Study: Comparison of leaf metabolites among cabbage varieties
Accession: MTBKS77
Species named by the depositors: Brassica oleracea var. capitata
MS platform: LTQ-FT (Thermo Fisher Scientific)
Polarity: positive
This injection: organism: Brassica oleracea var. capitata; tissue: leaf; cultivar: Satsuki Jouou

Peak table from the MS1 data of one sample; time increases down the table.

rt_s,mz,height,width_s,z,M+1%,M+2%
1804,380.038,1.7e4,17,-,-,-
1806,315.093,1.0e4,16,-,-,-
1811,629.260,1.7e4,9,-,-,-
1811,1121.730,1.4e4,78,-,-,-
1811,811.879,8.3e3,45,-,-,-
1813,142.097,1.3e4,20,-,-,-
1813,324.207,9.9e3,35,-,-,-
1813,1120.650,7.4e3,23,-,-,-
1815,434.202,1.4e4,9,-,-,-
1815,1102.621,1.1e4,66,-,-,-
1817,308.000,1.6e4,23,-,-,-
1817,381.026,7.2e3,22,-,-,-
1819,1141.655,1.6e4,12,-,-,-
1820,1104.705,9.8e3,59,-,-,-
1822,541.281,3.6e4,55,-,-,-
1822,545.943,9.6e3,39,-,-,-
1825,626.278,7.6e3,12,-,-,-
1827,609.235,9.2e3,36,-,-,-
1829,224.185,1.8e4,27,-,-,-
1829,612.289,1.1e4,35,-,-,-
1829,315.093,9.9e3,39,-,-,-
1831,223.564,9.8e3,14,-,-,-
1833,610.296,1.4e4,21,-,-,-
1833,378.017,7.8e3,36,-,-,-
1833,611.263,7.8e3,60,-,-,-
1833,810.955,7.2e3,11,-,-,-
1837,493.116,1.5e4,35,-,-,-
1837,726.345,1.0e4,27,-,-,-
1837,540.604,9.7e3,29,-,-,-
1840,380.022,2.3e4,296,-,-,-
1840,540.622,7.0e3,45,-,-,-
1841,378.039,5.1e4,121,-,-,-
1841,834.408,9.2e3,17,-,-,-
1843,381.035,3.2e4,33,-,-,-
1843,811.900,1.4e4,37,-,-,-
1843,1126.684,8.2e3,25,-,-,-
1845,309.997,1.6e4,45,-,-,-
1847,540.928,8.3e3,66,-,-,-
1849,382.029,2.9e4,21,-,-,-
1849,608.267,1.2e4,49,-,-,-
1849,142.097,1.1e4,29,-,-,-
1849,551.331,8.0e3,9,-,-,-
1852,610.305,1.0e4,131,-,-,-
1852,235.186,8.3e3,27,-,-,-
1854,1124.602,1.1e4,64,-,-,-
1858,381.035,2.9e4,12,-,-,-
1858,1118.764,1.2e4,85,-,-,-
1859,382.029,1.9e4,8,-,-,-
1859,223.567,1.2e4,10,-,-,-
1859,693.449,9.7e3,20,-,-,-
1861,244.190,3.6e4,7,-,-,-
1861,249.206,2.1e4,21,-,-,-
1861,199.029,1.1e4,60,-,-,-
1861,609.234,7.8e3,121,-,-,-
1863,541.614,1.2e4,39,-,-,-
1863,241.074,1.2e4,38,-,-,-
1866,493.117,2.1e4,42,-,-,-
1866,198.185,1.1e4,14,-,-,-
1866,810.347,6.8e3,22,-,-,-
1868,850.543,8.6e3,11,-,-,-
1868,726.376,8.1e3,22,-,-,-
1870,540.604,1.2e4,30,-,-,-
1872,249.206,1.8e4,17,-,-,-
1872,223.562,8.8e3,32,-,-,-
1874,1119.766,8.4e3,43,-,-,-
1876,818.368,7.5e3,17,-,-,-
1876,707.463,6.6e3,26,-,-,-
1877,810.453,1.2e4,225,-,-,-
1877,235.185,8.3e3,19,-,-,-
1879,640.286,9.8e3,70,-,-,-
1881,381.035,3.1e4,36,-,-,-
1881,224.185,1.7e4,34,-,-,-
1881,612.289,1.0e4,50,-,-,-
1881,379.047,7.2e3,13,-,-,-
1881,236.185,6.6e3,11,-,-,-
1883,198.185,1.1e4,25,-,-,-
1883,540.957,7.6e3,28,-,-,-
1885,309.997,1.5e4,107,-,-,-
1885,834.407,1.1e4,15,-,-,-
1887,1146.752,1.2e4,55,-,-,-
1887,391.284,1.1e4,34,-,-,-
1887,657.265,8.0e3,35,-,-,-
1887,1120.653,7.0e3,25,-,-,-
1889,495.114,2.0e4,105,-,-,-
1889,378.017,8.1e3,69,-,-,-
1889,611.277,7.9e3,29,-,-,-
1889,143.118,7.4e3,26,-,-,-
1889,1118.795,7.2e3,51,-,-,-
1889,381.026,6.6e3,23,-,-,-
1891,811.376,2.0e4,133,-,-,-
1891,249.206,1.5e4,8,-,-,-
1893,1104.703,7.7e3,26,-,-,-
1895,142.097,1.3e4,19,-,-,-
1895,377.046,8.6e3,30,-,-,-
1896,380.038,1.6e4,44,-,-,-
1898,726.346,1.2e4,30,-,-,-
1900,727.329,8.5e3,23,-,-,-
1900,811.877,8.4e3,17,-,-,-
1900,834.909,7.9e3,17,-,-,-
1902,850.544,1.1e4,25,-,-,-
1904,382.029,2.2e4,9,-,-,-
1904,223.567,9.9e3,13,-,-,-
1904,223.560,8.6e3,11,-,-,-
1906,541.281,2.5e4,13,-,-,-
1906,611.215,8.5e3,11,-,-,-
1908,282.021,6.7e3,28,-,-,-
1912,610.274,2.0e4,19,-,-,-
1913,382.029,2.0e4,15,-,-,-
1913,707.464,1.2e4,21,-,-,-
1915,378.039,5.1e4,51,-,-,-
1915,381.035,3.2e4,17,-,-,-
1917,611.276,7.9e3,10,-,-,-
1917,726.344,6.9e3,13,-,-,-
1919,223.564,7.1e3,8,-,-,-
1921,1141.657,1.3e4,125,-,-,-
1923,308.000,1.7e4,59,-,-,-
1923,540.604,1.0e4,27,-,-,-
1925,812.419,1.4e4,85,-,-,-
1925,379.043,9.1e3,36,-,-,-
1927,470.356,3.5e4,129,-,-,-
1927,239.212,9.5e3,30,-,-,-
1929,224.185,1.6e4,25,-,-,-
1929,726.506,8.9e3,34,-,-,-
1931,198.185,1.1e4,17,-,-,-
1933,266.232,5.2e4,177,-,-,-
1933,495.114,2.0e4,27,-,-,-
1934,540.938,8.5e3,15,-,-,-
1936,224.185,1.7e4,8,-,-,-
1936,612.289,1.1e4,42,-,-,-
1938,249.206,1.9e4,47,-,-,-
1938,641.270,1.7e4,25,-,-,-
1938,608.267,1.4e4,51,-,-,-
1940,834.406,1.1e4,11,-,-,-
1940,377.046,7.7e3,11,-,-,-
1940,391.284,7.3e3,11,-,-,-
1942,381.035,3.2e4,27,-,-,-
1942,224.185,1.7e4,28,-,-,-
1942,223.563,1.1e4,59,-,-,-
1942,811.878,7.1e3,38,-,-,-
1944,380.038,1.7e4,11,-,-,-
1944,1126.686,1.4e4,38,-,-,-
1944,811.440,8.7e3,17,-,-,-
1946,198.185,1.2e4,13,-,-,-
1946,360.150,7.0e3,13,-,-,-
1948,551.351,2.3e4,15,-,-,-
1948,378.016,6.8e3,19,-,-,-
1950,470.356,3.4e4,19,-,-,-
1950,610.273,2.1e4,27,-,-,-
1950,611.264,9.1e3,27,-,-,-
1952,381.035,3.3e4,15,-,-,-
1952,142.097,9.7e3,25,-,-,-
1952,540.604,8.1e3,17,-,-,-
1953,382.029,2.4e4,47,-,-,-
1955,724.491,1.1e4,17,-,-,-
1959,380.038,1.6e4,13,-,-,-
1959,834.908,1.3e4,17,-,-,-
1961,223.558,6.9e3,17,-,-,-
1963,315.093,1.7e4,19,-,-,-
1963,469.339,1.3e4,112,1,29,-
1963,545.943,1.1e4,25,-,-,-
1965,267.236,9.3e3,81,-,-,-
1967,381.035,3.2e4,28,-,-,-
1968,308.000,1.9e4,11,-,-,-
1968,309.997,1.5e4,9,-,-,-
1970,551.853,2.0e4,21,-,-,-
1970,493.117,1.7e4,78,-,-,-
1970,1121.730,1.4e4,59,-,-,-
1970,380.040,1.3e4,19,-,-,-
1970,540.928,8.8e3,59,-,-,-
1972,249.206,1.9e4,26,-,-,-
1972,223.558,7.2e3,24,-,-,-
1974,224.185,1.6e4,17,-,-,-
1974,540.604,1.0e4,19,-,-,-
1974,818.396,6.7e3,17,-,-,-
1976,540.593,1.3e4,119,-,-,-
1976,377.046,1.1e4,41,-,-,-
1980,249.206,2.3e4,32,-,-,-
1980,308.000,2.0e4,15,-,-,-
1980,198.185,9.3e3,24,-,-,-
1982,1124.724,7.7e3,25,-,-,-
1984,724.490,1.2e4,11,-,-,-
1984,811.877,1.1e4,45,-,-,-
1987,235.185,8.0e3,9,-,-,-
1991,695.465,9.0e3,25,-,-,-
1991,726.376,8.7e3,75,-,-,-
1991,727.328,7.1e3,21,-,-,-
1993,382.029,2.4e4,26,-,-,-
1993,241.074,1.3e4,79,-,-,-
1993,198.185,1.1e4,21,-,-,-
1993,611.264,7.0e3,38,-,-,-
1995,381.035,3.2e4,17,-,-,-
1995,610.274,1.9e4,25,-,-,-
1995,308.000,1.9e4,23,-,-,-
1995,380.037,1.5e4,25,-,-,-
1995,1119.766,1.1e4,21,-,-,-
1995,378.017,9.8e3,99,-,-,-
1995,235.173,9.8e3,114,-,-,-
1995,540.927,7.4e3,26,-,-,-
1997,495.114,1.8e4,30,-,-,-
1997,540.622,8.7e3,19,-,-,-
